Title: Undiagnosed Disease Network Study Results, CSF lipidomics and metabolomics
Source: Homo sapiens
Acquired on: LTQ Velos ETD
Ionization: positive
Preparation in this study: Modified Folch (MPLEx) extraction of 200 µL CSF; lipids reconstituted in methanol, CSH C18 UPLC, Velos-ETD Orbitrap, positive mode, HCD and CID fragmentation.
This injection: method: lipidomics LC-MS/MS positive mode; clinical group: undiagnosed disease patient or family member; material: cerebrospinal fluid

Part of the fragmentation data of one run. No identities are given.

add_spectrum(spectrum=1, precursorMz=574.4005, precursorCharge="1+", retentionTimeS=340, peaks=[(121.0441,9),(140.9860,8),(166.1071,9),(178.1551,10),(181.1742,9),(225.1917,6),(375.1151,6),(396.1755,9),(405.3583,7),(415.7515,10),(427.3509,9),(431.2303,32),(448.4120,6),(455.3792,12),(474.8584,7),(487.2379,32),(488.1576,53),(489.2732,10),(494.9276,14),(512.0075,6),(514.7763,6),(520.2238,9),(529.5112,5),(539.2700,16),(556.3312,50),(557.1797,100),(558.1159,10),(565.7441,23)])

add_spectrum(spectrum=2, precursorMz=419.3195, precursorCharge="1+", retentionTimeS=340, peaks=[(133.0840,4),(134.0903,4),(162.1105,21),(163.1167,45),(190.0834,6),(191.0896,85),(192.0957,100),(209.1222,62),(372.3097,4),(373.3150,8)])

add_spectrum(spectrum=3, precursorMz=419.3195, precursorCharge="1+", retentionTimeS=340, peaks=[(162.9969,6),(191.0061,17),(191.9996,15),(209.0062,100),(372.2510,8),(373.2363,12),(400.2390,17),(401.2248,30)])

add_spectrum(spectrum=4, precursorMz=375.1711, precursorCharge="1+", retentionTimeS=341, peaks=[(263.0468,45),(319.1091,100),(375.1721,61)])

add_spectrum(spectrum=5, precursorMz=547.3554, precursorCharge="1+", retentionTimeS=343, peaks=[(411.2638,3),(475.1162,14),(475.9256,10),(487.2179,36),(488.3103,8),(529.2911,9),(530.3541,26),(538.4423,100)])

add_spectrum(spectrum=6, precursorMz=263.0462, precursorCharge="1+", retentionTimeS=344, peaks=[(81.1156,4),(95.0254,4),(109.1471,5),(123.0251,9),(133.1610,3),(135.0535,6),(137.0169,8),(141.0753,5),(149.0161,10),(151.1637,4),(161.0950,5),(163.1177,9),(165.1055,8),(181.1729,4),(203.1934,5),(204.9920,4),(207.1541,5),(221.1101,4),(244.1083,4),(245.1903,100),(246.1186,5)])

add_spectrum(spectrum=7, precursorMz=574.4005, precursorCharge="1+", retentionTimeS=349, peaks=[(161.0005,4),(175.0309,4),(195.1326,4),(230.1301,6),(328.3946,18),(369.2060,6),(371.3636,3),(372.0934,9),(431.2386,22),(440.0266,4),(442.4516,6),(444.1499,4),(452.4749,4),(468.5729,10),(472.2174,9),(484.9649,4),(485.8285,4),(487.1938,44),(488.3383,22),(512.2233,4),(516.1867,6),(521.2702,4),(543.1411,4),(555.3062,7),(556.3569,100),(557.3719,65),(559.1058,12),(566.0576,4)])

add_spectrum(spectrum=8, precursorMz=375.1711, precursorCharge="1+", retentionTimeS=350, peaks=[(263.0467,46),(319.1091,100),(375.1720,62)])

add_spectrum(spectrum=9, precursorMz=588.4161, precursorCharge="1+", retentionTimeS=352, peaks=[(280.1328,15),(288.9992,19),(327.2267,13),(344.3619,23),(346.2951,15),(357.1790,16),(421.1957,16),(427.3492,18),(487.1851,26),(495.3235,19),(498.2847,17),(509.1026,17),(517.5656,16),(525.0583,27),(526.3063,17),(528.0807,32),(529.2482,42),(530.2376,25),(531.3375,52),(545.3787,24),(547.1519,26),(552.3376,34),(569.6805,20),(570.3992,100),(571.3218,49),(573.9950,31),(579.5432,40),(588.4216,83)])

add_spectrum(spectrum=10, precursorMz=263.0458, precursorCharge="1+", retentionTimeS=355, peaks=[(81.0587,3),(120.9952,5),(123.1566,5),(133.0489,5),(135.0890,10),(137.0763,3),(149.1317,4),(167.0094,4),(177.2025,4),(181.2294,4),(183.1935,6),(189.0732,5),(203.1118,7),(205.0778,4),(227.1058,3),(231.1774,7),(245.2614,100),(246.2064,4)])

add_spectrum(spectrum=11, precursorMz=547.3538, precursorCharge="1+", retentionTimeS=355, peaks=[(475.0182,13),(475.6951,6),(487.1642,11),(529.3544,4),(530.3069,4),(538.1185,100),(538.7787,28)])

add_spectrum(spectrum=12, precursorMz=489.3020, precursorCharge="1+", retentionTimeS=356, peaks=[(319.1096,5),(320.1124,17),(321.1151,14),(375.1721,11),(376.1747,59),(377.1777,100),(391.7944,6),(409.8039,5),(432.2350,5),(433.2398,15)])

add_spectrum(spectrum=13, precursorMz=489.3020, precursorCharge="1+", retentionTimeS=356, peaks=[(376.0830,8),(377.0729,13),(431.2220,3),(432.1649,32),(433.1213,100)])

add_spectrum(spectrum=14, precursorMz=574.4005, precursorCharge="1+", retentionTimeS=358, peaks=[(164.0918,5),(236.2723,3),(451.3586,13),(481.8674,9),(487.2573,100),(488.2986,99),(490.4115,4),(498.1335,19),(514.0435,7),(518.1361,7),(519.1890,19),(529.4564,4),(538.1633,8),(539.2892,6),(541.3610,12),(556.6397,29),(557.4615,12)])

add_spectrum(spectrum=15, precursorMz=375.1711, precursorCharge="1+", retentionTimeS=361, peaks=[(263.0467,45),(319.1091,100),(375.1721,61)])

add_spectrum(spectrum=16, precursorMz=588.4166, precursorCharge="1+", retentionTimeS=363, peaks=[(137.1247,17),(268.2330,13),(325.2647,16),(326.2510,13),(346.3667,77),(348.3258,45),(385.7221,13),(426.2643,24),(430.9429,20),(487.1792,16),(490.9478,12),(503.1830,14),(514.3889,14),(517.8243,19),(525.4158,25),(527.3553,14),(528.6049,27),(529.2206,35),(531.4042,81),(547.4286,24),(553.5641,14),(556.3557,14),(565.1128,19),(569.1038,15),(570.1951,83),(571.3253,100),(572.2539,22),(579.5175,51)])

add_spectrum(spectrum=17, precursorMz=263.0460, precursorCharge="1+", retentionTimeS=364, peaks=[(87.0433,7),(109.1094,6),(149.1093,4),(177.1880,15),(179.1287,4),(189.1902,7),(190.2428,8),(205.1827,5),(206.0283,3),(207.0668,6),(219.1378,5),(244.3039,7),(245.2245,100),(246.0012,11)])

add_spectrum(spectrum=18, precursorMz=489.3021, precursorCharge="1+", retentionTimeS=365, peaks=[(376.1295,9),(377.1637,11),(431.1947,4),(432.2394,27),(433.2094,99),(471.2318,5),(472.3080,100)])

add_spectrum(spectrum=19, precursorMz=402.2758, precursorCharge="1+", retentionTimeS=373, peaks=[(135.0903,7),(143.1205,7),(148.0220,9),(245.1638,7),(271.1311,10),(283.1806,11),(286.1503,6),(287.1745,7),(313.3283,9),(325.3323,8),(329.3685,6),(331.2167,11),(339.1334,11),(341.7898,14),(342.3956,6),(343.0977,12),(344.0349,7),(344.8094,10),(347.1769,10),(360.2305,9),(366.3374,16),(367.2297,21),(371.2392,7),(374.3991,8),(384.3200,45),(385.3078,100),(393.3115,15),(394.2917,16)])

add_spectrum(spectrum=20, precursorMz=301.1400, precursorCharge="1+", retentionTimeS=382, peaks=[(106.0649,1),(240.2321,18),(245.0796,1),(259.0630,23),(282.1335,1),(301.1436,100)])

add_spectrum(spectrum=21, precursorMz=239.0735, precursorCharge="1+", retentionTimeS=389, peaks=[(126.9531,100),(133.0025,4),(141.0326,5),(144.0088,36),(148.1127,3),(165.9784,24),(167.0563,12),(168.0080,57),(168.9925,3),(183.1777,3),(191.0261,4),(193.9918,3),(211.0620,60),(211.9963,8),(221.2477,9),(222.0980,7)])

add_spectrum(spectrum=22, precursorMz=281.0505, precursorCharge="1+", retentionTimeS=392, peaks=[(97.1081,9),(109.1362,11),(111.1338,14),(119.0768,10),(123.1380,28),(127.1187,13),(135.0236,26),(137.0396,12),(139.1520,10),(151.0098,18),(161.1877,10),(163.2101,20),(165.1963,20),(168.1663,9),(179.1762,19),(183.0948,13),(187.2325,11),(205.1929,34),(206.1612,76),(207.0995,100),(217.8640,15),(223.2657,28),(225.2086,41),(237.2419,20),(239.2975,29),(262.3056,20),(267.0455,23),(268.8878,17)])

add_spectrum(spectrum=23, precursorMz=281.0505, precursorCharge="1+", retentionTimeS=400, peaks=[(69.0845,14),(83.0708,9),(95.1145,11),(101.1021,9),(104.9017,5),(126.1361,8),(139.1315,9),(146.0695,16),(149.1308,32),(149.8800,15),(151.0971,19),(157.0476,20),(164.8421,5),(179.0154,16),(185.2094,7),(206.0619,67),(207.0693,66),(235.2569,10),(237.1216,3),(245.1710,24),(249.2932,7),(263.3146,100),(264.9948,6),(268.1226,3),(269.1088,15),(270.0505,10)])

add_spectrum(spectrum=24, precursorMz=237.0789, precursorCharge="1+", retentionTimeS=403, peaks=[(104.1080,25),(113.1335,3),(127.1089,4),(134.8751,4),(137.1568,4),(138.1076,4),(152.0724,3),(153.1167,11),(171.0795,8),(172.9790,5),(177.1687,8),(191.1902,12),(201.1928,12),(209.1314,25),(219.1343,100)])

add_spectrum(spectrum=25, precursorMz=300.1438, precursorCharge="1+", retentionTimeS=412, peaks=[(114.0132,3),(121.1054,9),(141.8674,17),(159.0526,3),(165.2103,4),(167.1118,7),(167.9757,15),(171.0159,7),(178.1582,9),(192.1014,6),(217.0971,8),(227.2621,10),(238.1831,13),(241.1284,5),(245.0887,17),(254.2757,8),(255.7135,7),(259.1706,33),(268.1569,21),(280.7290,11),(282.1622,100),(282.9293,44),(284.2558,10)])

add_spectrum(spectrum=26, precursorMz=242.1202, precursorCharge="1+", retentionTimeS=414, peaks=[(109.0006,3),(142.9222,4),(168.0759,3),(182.0141,9),(191.0711,6),(192.0990,27),(200.0556,7),(209.0678,26),(210.1459,100),(224.0984,18),(225.0372,8),(242.1170,5)])

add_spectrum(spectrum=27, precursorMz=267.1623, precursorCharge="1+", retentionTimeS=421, peaks=[(95.0157,8),(97.0981,6),(121.0642,5),(123.0392,19),(129.1414,6),(130.0615,5),(136.9035,6),(151.0373,10),(153.0789,5),(165.1479,5),(169.0625,27),(177.1203,10),(179.1145,13),(189.2260,6),(193.1608,10),(195.2180,5),(203.0908,11),(205.1741,7),(207.2409,16),(209.0122,26),(211.0067,17),(221.2777,9),(225.0591,14),(231.1765,17),(239.1566,5),(248.1306,10),(249.1871,100),(250.1783,7)])

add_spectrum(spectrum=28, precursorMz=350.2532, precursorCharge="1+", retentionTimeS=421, peaks=[(115.0936,14),(117.0729,3),(133.1042,8),(135.0836,4),(143.0886,16),(171.1198,100),(218.1570,8),(350.2532,8)])

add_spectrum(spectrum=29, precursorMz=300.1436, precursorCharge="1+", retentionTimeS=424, peaks=[(114.1324,26),(123.0194,12),(124.9949,5),(152.0280,14),(155.0712,5),(165.0269,13),(167.9978,16),(168.8201,23),(177.0898,6),(178.1280,3),(180.9427,7),(186.0755,6),(198.1936,17),(211.1137,3),(212.0190,7),(213.0237,5),(227.0716,9),(240.2387,16),(241.1039,11),(243.1501,5),(245.0504,20),(258.1227,18),(259.0208,20),(264.1826,59),(265.2098,30),(274.1189,9),(282.1194,100),(283.0578,54)])

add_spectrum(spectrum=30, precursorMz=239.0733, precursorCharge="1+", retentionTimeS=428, peaks=[(126.9443,100),(133.0433,3),(141.0325,5),(143.9877,31),(165.9592,22),(166.9850,11),(167.9757,53),(168.9701,4),(183.0201,4),(191.0138,5),(193.9559,4),(210.9854,59),(211.9477,8),(222.0615,6)])

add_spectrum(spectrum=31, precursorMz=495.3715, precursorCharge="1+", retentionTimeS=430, peaks=[(267.1379,100),(285.0908,12),(439.2174,12),(477.2571,7)])

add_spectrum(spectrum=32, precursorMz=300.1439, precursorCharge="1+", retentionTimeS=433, peaks=[(101.1006,5),(110.1269,11),(112.1094,9),(137.1606,4),(152.1212,7),(155.0340,3),(172.2243,6),(176.1428,17),(182.0699,4),(187.1983,20),(198.1308,9),(198.9467,4),(212.1575,17),(224.1850,5),(240.1454,53),(254.7945,21),(258.2411,39),(259.0315,83),(265.2322,5),(266.3053,10),(268.2227,25),(272.1960,4),(281.1136,4),(282.3072,100),(283.2114,99)])

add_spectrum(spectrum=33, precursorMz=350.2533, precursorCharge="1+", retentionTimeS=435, peaks=[(115.0936,14),(117.0729,3),(133.1042,8),(135.0836,4),(143.0886,15),(171.1198,100),(218.1570,7),(350.2544,8)])

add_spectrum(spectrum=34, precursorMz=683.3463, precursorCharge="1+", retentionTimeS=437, peaks=[(219.1098,5),(383.0981,10),(571.1698,11),(598.2167,4),(627.1639,100),(628.1780,13)])

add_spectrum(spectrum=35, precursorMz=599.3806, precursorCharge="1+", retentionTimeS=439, peaks=[(184.0374,10),(219.1463,3),(469.1250,5),(470.1185,100),(475.3589,5),(513.9772,6),(515.0664,4),(525.1993,6),(526.2295,32),(539.0230,3),(541.1964,4),(556.3541,4),(563.4399,5),(581.1382,17),(582.2374,14),(591.0270,4)])

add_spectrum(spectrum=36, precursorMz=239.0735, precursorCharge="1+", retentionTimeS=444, peaks=[(127.0016,100),(133.1245,4),(140.9628,4),(142.0604,3),(144.0087,35),(165.9968,24),(167.0654,11),(168.0460,55),(182.9507,4),(190.9939,6),(194.1400,3),(211.0169,65),(211.9886,8),(221.1541,12),(222.1043,10)])

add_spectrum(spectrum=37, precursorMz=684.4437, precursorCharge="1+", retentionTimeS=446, peaks=[(183.9597,4),(327.2249,3),(428.9961,6),(569.3794,16),(607.4281,9),(628.2742,5),(634.2754,21),(635.3441,99),(650.3617,100),(652.2914,41),(666.2068,4),(667.3027,7)])

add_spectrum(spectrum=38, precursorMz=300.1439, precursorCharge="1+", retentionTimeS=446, peaks=[(72.0713,9),(90.0038,4),(93.0275,4),(99.0991,11),(100.1109,6),(118.0307,4),(136.8975,6),(153.1732,4),(161.0968,4),(178.8982,4),(182.0269,9),(194.1415,9),(195.1864,6),(198.9315,10),(200.0671,4),(217.1586,8),(226.1500,4),(235.1116,4),(239.9796,13),(241.0020,8),(244.2816,8),(245.1091,5),(254.2383,54),(256.9703,7),(259.2068,7),(269.9173,5),(282.1141,100),(283.0968,83)])

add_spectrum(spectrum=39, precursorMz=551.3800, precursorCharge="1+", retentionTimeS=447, peaks=[(146.9817,97),(346.3328,56),(368.3150,6),(492.3076,100),(551.3808,21)])

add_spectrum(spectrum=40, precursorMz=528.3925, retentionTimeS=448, peaks=[(94.8597,22),(114.9191,24),(119.1616,27),(131.1736,21),(141.8620,25),(154.1722,27),(171.9060,22),(184.0728,100),(233.2892,20),(321.3449,23),(342.8500,21),(376.7751,22)])

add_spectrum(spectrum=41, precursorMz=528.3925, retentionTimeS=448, peaks=[(184.0305,40),(511.3489,100),(528.4003,12)])

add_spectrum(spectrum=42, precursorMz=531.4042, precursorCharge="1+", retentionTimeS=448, peaks=[(104.1069,4),(184.0732,100),(185.0769,38),(186.0777,28),(513.3955,4)])

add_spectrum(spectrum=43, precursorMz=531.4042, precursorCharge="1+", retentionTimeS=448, peaks=[(183.9904,85),(184.9859,37),(185.9803,24),(511.3304,5),(512.3660,23),(513.3069,100)])

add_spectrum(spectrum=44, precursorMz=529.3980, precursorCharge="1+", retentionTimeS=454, peaks=[(184.0368,100),(185.0455,25),(512.3890,100)])

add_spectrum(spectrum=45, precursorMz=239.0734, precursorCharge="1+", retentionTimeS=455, peaks=[(126.9333,100),(133.0328,4),(140.9466,5),(143.9778,38),(147.9867,3),(165.9515,27),(167.0992,14),(168.0052,61),(168.9236,4),(183.0423,4),(191.0197,5),(211.0159,73),(212.0265,9),(221.0531,10),(222.0159,8)])

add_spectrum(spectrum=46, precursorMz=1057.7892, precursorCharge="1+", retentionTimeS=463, peaks=[(104.1068,55),(184.0732,94),(185.0768,3),(258.1100,3),(511.3887,17),(512.3923,3),(529.3992,100),(530.4020,21)])

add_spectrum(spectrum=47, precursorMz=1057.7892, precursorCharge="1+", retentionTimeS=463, peaks=[(511.3459,17),(528.6745,6),(529.3472,100),(543.3269,7),(632.4355,26)])

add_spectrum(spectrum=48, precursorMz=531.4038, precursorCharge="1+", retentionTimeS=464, peaks=[(184.0012,21),(185.0097,9),(185.9565,6),(511.3100,4),(512.3275,26),(513.2924,100)])

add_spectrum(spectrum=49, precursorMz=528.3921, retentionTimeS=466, peaks=[(183.9835,24),(510.3130,21),(511.3013,100)])

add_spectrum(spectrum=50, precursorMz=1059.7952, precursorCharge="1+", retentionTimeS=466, peaks=[(104.1067,58),(105.1100,9),(124.9996,3),(184.0731,100),(185.0767,17),(186.0774,5),(511.3880,7),(512.3916,9),(513.3940,6),(529.3989,36),(530.4020,54),(531.4053,34)])

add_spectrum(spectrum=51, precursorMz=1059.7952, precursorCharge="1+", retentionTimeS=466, peaks=[(511.3669,13),(512.3625,20),(513.3627,11),(529.4058,70),(530.3742,100),(531.3525,57),(543.3358,6),(544.3995,6),(545.4631,4),(632.4362,16),(633.4542,31),(634.4849,22)])
